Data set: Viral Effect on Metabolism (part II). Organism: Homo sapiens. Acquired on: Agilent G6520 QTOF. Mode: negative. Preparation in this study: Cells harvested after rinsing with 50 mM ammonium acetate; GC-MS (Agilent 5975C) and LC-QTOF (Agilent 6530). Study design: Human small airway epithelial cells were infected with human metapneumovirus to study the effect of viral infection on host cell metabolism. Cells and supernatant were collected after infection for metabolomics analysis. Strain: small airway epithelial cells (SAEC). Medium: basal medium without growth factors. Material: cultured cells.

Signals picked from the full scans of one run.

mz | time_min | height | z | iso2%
716.991 | 8.17 | 1.5e3 | - | -
329.087 | 8.17 | 1.4e3 | - | -
1056.924 | 8.17 | 1.2e3 | - | -
285.026 | 8.18 | 3.4e3 | - | -
568.925 | 8.18 | 1.8e3 | - | -
998.965 | 8.18 | 1.3e3 | - | -
714.994 | 8.20 | 2.9e3 | - | -
830.914 | 8.20 | 2.6e3 | - | -
664.858 | 8.20 | 2.2e3 | - | -
794.944 | 8.20 | 2.0e3 | - | -
1058.918 | 8.20 | 1.3e3 | - | -
342.976 | 8.20 | 1.3e3 | - | -
144.993 | 8.20 | 1.2e3 | - | -
324.955 | 8.20 | 1.2e3 | - | -
604.901 | 8.22 | 3.9e3 | - | -
340.920 | 8.22 | 3.0e3 | - | -
490.982 | 8.22 | 2.3e3 | - | -
299.096 | 8.22 | 1.6e3 | - | -
660.863 | 8.22 | 1.5e3 | - | -
206.020 | 8.23 | 1.8e3 | - | -
832.910 | 8.23 | 1.7e3 | - | -
770.957 | 8.23 | 1.6e3 | - | -
780.780 | 8.23 | 1.4e3 | - | -
119.136 | 8.23 | 1.4e3 | - | -
946.833 | 8.23 | 1.2e3 | - | -
380.897 | 8.25 | 3.8e3 | - | -
322.947 | 8.25 | 3.0e3 | - | -
307.005 | 8.25 | 2.9e3 | - | -
315.033 | 8.25 | 2.8e3 | - | -
602.904 | 8.25 | 2.6e3 | - | -
606.899 | 8.27 | 2.9e3 | - | -
662.861 | 8.27 | 2.7e3 | - | -
214.032 | 8.27 | 2.6e3 | - | -
389.006 | 8.27 | 1.9e3 | - | -
720.820 | 8.27 | 1.8e3 | - | -
722.816 | 8.27 | 1.7e3 | - | -
566.928 | 8.27 | 1.7e3 | - | -
234.003 | 8.27 | 1.5e3 | - | -
626.885 | 8.27 | 1.4e3 | - | -
440.028 | 8.27 | 1.2e3 | - | -
324.951 | 8.27 | 1.2e3 | - | -
285.023 | 8.28 | 3.1e3 | - | -
342.916 | 8.28 | 2.8e3 | - | -
398.877 | 8.28 | 1.9e3 | - | -
890.871 | 8.28 | 1.8e3 | - | -
888.874 | 8.28 | 1.5e3 | - | -
458.833 | 8.28 | 1.4e3 | - | -
948.831 | 8.28 | 1.3e3 | - | -
440.858 | 8.28 | 1.3e3 | - | -
724.816 | 8.28 | 1.2e3 | - | -
284.958 | 8.30 | 3.3e3 | - | -
400.875 | 8.30 | 2.6e3 | - | -
438.852 | 8.30 | 2.4e3 | - | -
496.809 | 8.30 | 1.9e3 | - | -
382.905 | 8.30 | 1.7e3 | - | -
438.024 | 8.30 | 1.4e3 | - | -
344.096 | 8.30 | 1.4e3 | - | -
552.769 | 8.30 | 1.4e3 | - | -
269.980 | 8.30 | 1.2e3 | - | -
99.006 | 8.30 | 1.2e3 | - | -
436.851 | 8.32 | 3.6e3 | - | -
331.048 | 8.32 | 3.1e3 | - | -
367.026 | 8.32 | 2.3e3 | - | -
434.852 | 8.32 | 2.3e3 | - | -
323.103 | 8.32 | 1.6e3 | - | -
554.767 | 8.32 | 1.5e3 | - | -
364.965 | 8.32 | 1.3e3 | - | -
402.874 | 8.32 | 1.3e3 | - | -
866.987 | 8.32 | 1.3e3 | - | -
388.820 | 8.32 | 1.3e3 | - | -
152.938 | 8.33 | 1.7e3 | - | -
154.942 | 8.33 | 1.5e3 | - | -
222.937 | 8.33 | 1.4e3 | - | -
275.011 | 8.33 | 1.4e3 | - | -
421.080 | 8.33 | 1.3e3 | - | -
233.051 | 8.33 | 1.3e3 | - | -
359.002 | 8.33 | 1.2e3 | - | -
494.809 | 8.35 | 2.3e3 | - | -
389.003 | 8.35 | 1.5e3 | - | -
440.851 | 8.35 | 1.3e3 | - | -
602.993 | 8.35 | 1.2e3 | - | -
287.099 | 8.35 | 1.2e3 | - | -
181.005 | 8.37 | 3.9e3 | - | -
270.797 | 8.37 | 2.6e3 | - | -
394.976 | 8.37 | 2.0e3 | - | -
234.003 | 8.37 | 1.3e3 | - | -
268.800 | 8.38 | 4.1e3 | - | -
253.068 | 8.38 | 2.8e3 | - | -
236.065 | 8.38 | 2.3e3 | - | -
864.977 | 8.38 | 1.4e3 | - | -
258.847 | 8.38 | 1.4e3 | - | -
747.067 | 8.38 | 1.4e3 | - | -
386.941 | 8.38 | 1.3e3 | - | -
115.023 | 8.40 | 3.0e3 | - | -
521.146 | 8.40 | 1.4e3 | - | -
749.061 | 8.40 | 1.4e3 | - | -
134.901 | 8.40 | 1.3e3 | - | -
270.974 | 8.40 | 1.2e3 | - | -
579.016 | 8.42 | 3.9e3 | - | -
345.006 | 8.42 | 1.7e3 | - | -
256.850 | 8.42 | 1.6e3 | - | -
535.168 | 8.42 | 1.5e3 | - | -
631.150 | 8.42 | 1.3e3 | - | -
638.972 | 8.43 | 3.9e3 | - | -
581.013 | 8.43 | 3.9e3 | - | -
696.931 | 8.43 | 2.9e3 | - | -
698.927 | 8.43 | 2.2e3 | - | -
487.140 | 8.43 | 1.5e3 | - | -
522.060 | 8.43 | 1.4e3 | - | -
812.852 | 8.43 | 1.4e3 | - | -
691.107 | 8.43 | 1.2e3 | - | -
636.976 | 8.45 | 3.1e3 | - | -
694.941 | 8.45 | 2.6e3 | - | -
640.971 | 8.45 | 2.0e3 | - | -
427.123 | 8.45 | 2.0e3 | - | -
754.891 | 8.45 | 2.0e3 | - | -
345.002 | 8.45 | 1.9e3 | - | -
221.015 | 8.45 | 1.7e3 | - | -
583.011 | 8.45 | 1.6e3 | - | -
544.962 | 8.45 | 1.5e3 | - | -
198.892 | 8.45 | 1.3e3 | - | -
814.844 | 8.45 | 1.2e3 | - | -
193.007 | 8.47 | 2.5e3 | - | -
387.032 | 8.47 | 2.0e3 | - | -
956.996 | 8.47 | 2.0e3 | - | -
899.054 | 8.47 | 1.8e3 | - | -
897.056 | 8.47 | 1.6e3 | - | -
958.991 | 8.47 | 1.3e3 | - | -
1016.970 | 8.47 | 1.2e3 | - | -
600.997 | 8.47 | 1.2e3 | - | -
485.082 | 8.48 | 2.2e3 | - | -
214.028 | 8.48 | 2.1e3 | - | -
450.161 | 8.48 | 2.1e3 | - | -
756.886 | 8.48 | 1.8e3 | - | -
129.054 | 8.48 | 1.7e3 | - | -
959.006 | 8.48 | 1.4e3 | - | -
422.994 | 8.48 | 1.4e3 | - | -
222.936 | 8.48 | 1.3e3 | - | -
723.180 | 8.50 | 2.5e3 | - | -
841.095 | 8.50 | 1.9e3 | - | -
543.041 | 8.50 | 1.9e3 | - | -
289.063 | 8.50 | 1.8e3 | - | -
725.175 | 8.50 | 1.4e3 | - | -
416.970 | 8.50 | 1.4e3 | - | -
339.052 | 8.50 | 1.3e3 | - | -
901.050 | 8.50 | 1.3e3 | - | -
781.138 | 8.52 | 2.4e3 | - | -
253.028 | 8.52 | 1.6e3 | - | -
507.059 | 8.52 | 1.6e3 | - | -
364.117 | 8.52 | 1.2e3 | - | -
839.096 | 8.53 | 2.0e3 | - | -
605.998 | 8.53 | 1.4e3 | - | -
783.135 | 8.55 | 1.9e3 | - | -
665.222 | 8.57 | 2.6e3 | 1 | -
201.038 | 8.57 | 2.6e3 | - | -
322.096 | 8.57 | 1.5e3 | - | -
983.252 | 8.57 | 1.3e3 | - | -
460.971 | 8.57 | 1.2e3 | - | -
494.901 | 8.57 | 1.2e3 | - | -
233.054 | 8.58 | 1.6e3 | - | -
706.991 | 8.58 | 1.4e3 | - | -
966.833 | 8.58 | 1.3e3 | - | -
480.959 | 8.58 | 1.2e3 | - | -
257.059 | 8.62 | 4.0e3 | - | -
423.078 | 8.62 | 3.5e3 | 1 | -
434.944 | 8.62 | 3.3e3 | - | -
786.962 | 8.62 | 3.0e3 | - | -
532.057 | 8.62 | 1.3e3 | - | -
381.066 | 8.62 | 1.3e3 | - | -
750.985 | 8.62 | 1.2e3 | - | -
590.253 | 8.63 | 1.2e3 | - | -
401.024 | 8.67 | 1.8e3 | - | -
436.942 | 8.67 | 1.2e3 | - | -
719.053 | 8.67 | 1.2e3 | - | -
693.027 | 8.68 | 2.0e3 | - | -
661.170 | 8.68 | 1.8e3 | - | -
541.053 | 8.68 | 1.7e3 | - | -
521.151 | 8.68 | 1.5e3 | - | -
837.191 | 8.70 | 1.6e3 | - | -
465.020 | 8.70 | 1.4e3 | - | -
565.098 | 8.70 | 1.4e3 | - | -
381.064 | 8.70 | 1.4e3 | - | -
351.103 | 8.70 | 1.2e3 | - | -
491.144 | 8.70 | 1.2e3 | - | -
458.979 | 8.72 | 2.3e3 | - | -
205.017 | 8.72 | 1.6e3 | - | -
494.964 | 8.72 | 1.4e3 | - | -
601.154 | 8.73 | 1.7e3 | - | -
752.987 | 8.73 | 1.5e3 | - | -
263.045 | 8.73 | 1.5e3 | - | -
403.093 | 8.73 | 1.5e3 | - | -
505.078 | 8.73 | 1.5e3 | - | -
578.115 | 8.73 | 1.3e3 | - | -
342.079 | 8.75 | 1.5e3 | - | -
345.005 | 8.75 | 1.2e3 | - | -
364.115 | 8.77 | 2.1e3 | - | -
481.034 | 8.77 | 1.7e3 | - | -
365.264 | 8.78 | 1.7e3 | - | -
263.050 | 8.80 | 2.0e3 | - | -
520.160 | 8.80 | 1.8e3 | - | -
661.097 | 8.80 | 1.8e3 | - | -
289.072 | 8.80 | 1.4e3 | - | -
507.053 | 8.80 | 1.4e3 | - | -
391.122 | 8.80 | 1.2e3 | - | -
541.141 | 8.82 | 1.5e3 | - | -
639.109 | 8.82 | 1.3e3 | - | -
253.073 | 8.83 | 2.5e3 | - | -
516.935 | 8.83 | 1.3e3 | - | -
695.029 | 8.85 | 2.2e3 | - | -
456.991 | 8.85 | 1.6e3 | - | -
895.148 | 8.85 | 1.3e3 | - | -
422.074 | 8.87 | 1.5e3 | - | -
609.184 | 8.87 | 1.4e3 | - | -
719.059 | 8.87 | 1.2e3 | - | -
483.022 | 8.88 | 1.4e3 | - | -
580.170 | 8.88 | 1.4e3 | - | -
161.995 | 8.90 | 2.1e3 | - | -
996.349 | 8.90 | 1.3e3 | 1 | -
532.881 | 8.92 | 1.5e3 | - | -
518.183 | 8.92 | 1.5e3 | - | -
322.086 | 8.92 | 1.4e3 | - | -
489.062 | 8.92 | 1.3e3 | - | -
378.982 | 8.92 | 1.3e3 | - | -
831.182 | 8.92 | 1.3e3 | - | -
435.006 | 8.93 | 3.5e3 | - | -
637.097 | 8.93 | 2.7e3 | - | -
908.055 | 8.93 | 1.4e3 | - | -
236.066 | 8.95 | 2.2e3 | - | -
253.069 | 8.95 | 2.2e3 | - | -
401.026 | 8.95 | 2.0e3 | - | -
359.019 | 8.95 | 1.3e3 | - | -
674.219 | 8.97 | 2.2e3 | - | -
474.104 | 8.97 | 1.7e3 | - | -
732.182 | 8.97 | 1.6e3 | - | -
731.235 | 8.97 | 1.2e3 | - | -
119.135 | 8.97 | 1.2e3 | - | -
415.145 | 8.98 | 1.9e3 | - | -
541.054 | 8.98 | 1.8e3 | - | -
463.100 | 8.98 | 1.2e3 | - | -
222.937 | 8.98 | 1.2e3 | - | -
432.948 | 9.00 | 3.5e3 | - | -
248.043 | 9.00 | 2.0e3 | - | -
202.052 | 9.00 | 1.9e3 | - | -
362.980 | 9.00 | 1.3e3 | - | -
472.099 | 9.02 | 3.6e3 | - | -
393.162 | 9.02 | 2.6e3 | - | -
378.054 | 9.02 | 1.9e3 | - | -
491.145 | 9.02 | 1.6e3 | - | -
532.059 | 9.02 | 1.4e3 | - | -
461.051 | 9.03 | 1.9e3 | - | -
530.061 | 9.05 | 2.0e3 | - | -
492.963 | 9.07 | 1.5e3 | - | -
507.055 | 9.07 | 1.3e3 | - | -
780.027 | 9.07 | 1.3e3 | - | -
189.005 | 9.07 | 1.2e3 | - | -
218.101 | 9.10 | 2.3e3 | - | -
137.034 | 9.10 | 1.9e3 | - | -
436.942 | 9.10 | 1.3e3 | - | -
221.015 | 9.10 | 1.3e3 | - | -
790.145 | 9.10 | 1.2e3 | - | -
263.049 | 9.12 | 2.0e3 | - | -
931.361 | 9.12 | 1.5e3 | - | -
129.088 | 9.12 | 1.4e3 | - | -
706.992 | 9.12 | 1.3e3 | - | -
233.056 | 9.12 | 1.3e3 | - | -
1167.961 | 9.12 | 1.2e3 | - | -
550.869 | 9.12 | 1.2e3 | - | -
433.183 | 9.13 | 2.1e3 | - | -
491.142 | 9.13 | 1.8e3 | - | -
494.899 | 9.13 | 1.3e3 | - | -
388.823 | 9.13 | 1.3e3 | - | -
729.239 | 9.15 | 2.6e3 | 1 | -
490.905 | 9.15 | 1.9e3 | - | -
789.196 | 9.15 | 1.6e3 | - | -
231.062 | 9.17 | 3.0e3 | - | -
150.016 | 9.17 | 1.4e3 | - | -
529.117 | 9.18 | 2.6e3 | - | -
255.107 | 9.18 | 1.6e3 | - | -
589.065 | 9.18 | 1.2e3 | - | -
437.005 | 9.22 | 2.6e3 | - | -
461.050 | 9.22 | 1.6e3 | - | -
517.009 | 9.22 | 1.4e3 | - | -
845.157 | 9.22 | 1.2e3 | - | -
631.057 | 9.23 | 1.4e3 | - | -
113.034 | 9.23 | 1.3e3 | - | -
787.198 | 9.25 | 1.9e3 | - | -
230.988 | 9.25 | 1.5e3 | - | -
744.969 | 9.27 | 1.2e3 | - | -
209.077 | 9.28 | 3.1e3 | - | -
960.841 | 9.28 | 1.3e3 | - | -
365.268 | 9.28 | 1.3e3 | - | -
527.124 | 9.30 | 3.6e3 | - | -
248.044 | 9.30 | 2.0e3 | - | -
637.094 | 9.30 | 1.7e3 | - | -
905.113 | 9.30 | 1.4e3 | - | -
391.126 | 9.30 | 1.3e3 | - | -
96.922 | 9.30 | 1.2e3 | - | -
210.039 | 9.32 | 2.8e3 | - | -
585.076 | 9.32 | 1.9e3 | - | -
494.964 | 9.32 | 1.7e3 | - | -
233.058 | 9.32 | 1.2e3 | - | -
494.903 | 9.32 | 1.2e3 | - | -
490.908 | 9.33 | 1.7e3 | - | -
387.039 | 9.33 | 1.4e3 | - | -
731.234 | 9.37 | 1.8e3 | - | -
1020.796 | 9.37 | 1.4e3 | - | -
847.155 | 9.37 | 1.4e3 | - | -
645.030 | 9.37 | 1.3e3 | - | -
318.039 | 9.38 | 2.3e3 | - | -
214.044 | 9.38 | 1.7e3 | - | -
550.862 | 9.38 | 1.5e3 | - | -
325.185 | 9.38 | 1.4e3 | - | -
760.714 | 9.40 | 1.7e3 | - | -
506.029 | 9.40 | 1.5e3 | - | -
339.042 | 9.40 | 1.3e3 | - | -
447.179 | 9.42 | 1.7e3 | - | -
281.250 | 9.42 | 1.5e3 | - | -
313.018 | 9.42 | 1.3e3 | - | -
1024.791 | 9.43 | 1.6e3 | - | -
1108.005 | 9.43 | 1.4e3 | - | -
964.835 | 9.45 | 3.5e3 | - | -
311.022 | 9.45 | 2.7e3 | - | -
492.903 | 9.45 | 2.4e3 | - | -
1162.963 | 9.45 | 1.6e3 | - | -
645.015 | 9.45 | 1.3e3 | - | -
412.204 | 9.45 | 1.2e3 | - | -
520.158 | 9.45 | 1.2e3 | - | -
211.070 | 9.47 | 1.7e3 | - | -
448.071 | 9.47 | 1.2e3 | - | -
850.915 | 9.48 | 2.8e3 | - | -
990.089 | 9.48 | 2.2e3 | - | -
1196.668 | 9.48 | 1.6e3 | - | -
847.923 | 9.48 | 1.4e3 | - | -
791.961 | 9.50 | 1.7e3 | - | -
906.875 | 9.52 | 4.0e3 | - | -
1164.960 | 9.52 | 3.7e3 | - | -
413.965 | 9.52 | 3.5e3 | - | -
992.086 | 9.52 | 3.1e3 | - | -
1105.004 | 9.52 | 2.2e3 | - | -
323.095 | 9.52 | 1.2e3 | - | -
326.758 | 9.53 | 1.3e3 | - | -
844.926 | 9.55 | 3.1e3 | - | -
1198.666 | 9.55 | 2.0e3 | - | -
1048.048 | 9.55 | 1.3e3 | - | -
704.753 | 9.57 | 2.5e3 | - | -
676.044 | 9.57 | 2.4e3 | - | -
908.872 | 9.57 | 2.3e3 | - | -
762.712 | 9.57 | 2.3e3 | - | -
403.095 | 9.57 | 1.2e3 | - | -
389.119 | 9.57 | 1.2e3 | - | -
1107.001 | 9.58 | 4.0e3 | - | -
637.066 | 9.58 | 1.5e3 | - | -
968.830 | 9.58 | 1.4e3 | - | -
164.836 | 9.58 | 1.2e3 | - | -
1108.999 | 9.60 | 3.8e3 | 1 | -
904.878 | 9.60 | 3.8e3 | - | -
266.803 | 9.60 | 3.7e3 | - | -
1047.045 | 9.60 | 3.4e3 | - | -
702.756 | 9.60 | 2.1e3 | - | -
1167.961 | 9.60 | 1.5e3 | - | -
150.886 | 9.62 | 2.9e3 | - | -
792.956 | 9.62 | 2.8e3 | - | -
263.053 | 9.62 | 2.7e3 | - | -
162.838 | 9.63 | 3.7e3 | - | -
270.797 | 9.63 | 3.4e3 | - | -
248.043 | 9.63 | 2.7e3 | - | -
504.033 | 9.63 | 1.8e3 | - | -
1022.795 | 9.63 | 1.7e3 | - | -
734.003 | 9.65 | 2.2e3 | - | -
648.792 | 9.65 | 2.2e3 | - | -
1110.996 | 9.65 | 2.1e3 | - | -
642.800 | 9.65 | 1.7e3 | - | -
902.881 | 9.65 | 1.6e3 | - | -
474.918 | 9.67 | 3.2e3 | - | -
471.925 | 9.67 | 3.0e3 | - | -
584.841 | 9.67 | 2.7e3 | - | -
966.832 | 9.67 | 2.7e3 | - | -
764.709 | 9.67 | 1.9e3 | - | -
1052.041 | 9.67 | 1.6e3 | - | -
732.005 | 9.68 | 3.7e3 | - | -
644.797 | 9.68 | 3.3e3 | - | -
411.969 | 9.68 | 3.3e3 | - | -
197.807 | 9.68 | 3.0e3 | - | -
187.991 | 9.68 | 2.1e3 | - | -
473.922 | 9.68 | 1.8e3 | - | -
529.883 | 9.68 | 1.4e3 | - | -
210.842 | 9.68 | 1.2e3 | - | -
936.125 | 9.70 | 1.9e3 | - | -
426.940 | 9.70 | 1.8e3 | - | -
221.016 | 9.70 | 1.6e3 | - | -
484.898 | 9.70 | 1.2e3 | - | -
849.920 | 9.70 | 1.2e3 | - | -
1168.955 | 9.72 | 2.6e3 | - | -
789.964 | 9.72 | 2.5e3 | - | -
199.804 | 9.72 | 1.7e3 | - | -
457.150 | 9.72 | 1.7e3 | - | -
1170.951 | 9.72 | 1.2e3 | - | -
962.837 | 9.73 | 3.3e3 | - | -
532.874 | 9.73 | 2.6e3 | - | -
1053.037 | 9.73 | 2.2e3 | - | -
